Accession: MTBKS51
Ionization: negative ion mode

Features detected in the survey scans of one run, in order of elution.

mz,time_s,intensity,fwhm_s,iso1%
577.171,304,3.6e1,6,-
845.254,304,1.6e1,4,-
206.975,304,1.0e1,3,-
753.231,305,4.5e1,11,39
162.983,305,1.8e1,9,-
795.243,305,1.3e1,3,-
731.071,305,5.3e1,6,-
193.052,305,1.4e1,7,-
112.990,305,7.1e0,4,-
119.051,306,1.4e1,5,-
100.933,306,8.8e0,5,-
739.187,306,8.0e0,4,-
102.953,307,2.0e1,7,-
416.111,308,6.9e1,4,-
533.099,308,1.5e1,4,-
456.007,308,1.2e1,4,-
373.133,308,1.0e1,3,-
708.103,308,1.0e1,6,-
591.170,308,4.7e1,5,-
415.201,308,4.2e1,3,-
367.182,308,2.9e1,3,-
561.120,308,1.6e1,6,-
627.153,308,1.1e1,3,-
190.925,308,9.9e0,6,-
409.193,309,5.5e1,4,24
619.246,309,3.9e1,4,-
514.117,309,2.7e1,4,-
649.240,309,1.1e1,4,-
477.071,309,8.1e0,5,-
257.133,310,2.5e1,3,-
723.144,310,1.2e1,5,-
943.312,310,5.1e0,5,-
116.933,310,4.9e1,4,-
145.933,310,1.0e1,5,-
118.998,310,8.0e0,8,-
537.339,312,1.8e1,4,-
724.232,312,1.2e1,4,-
371.120,312,1.9e1,4,-
781.292,312,1.5e1,3,-
561.132,312,1.0e1,4,-
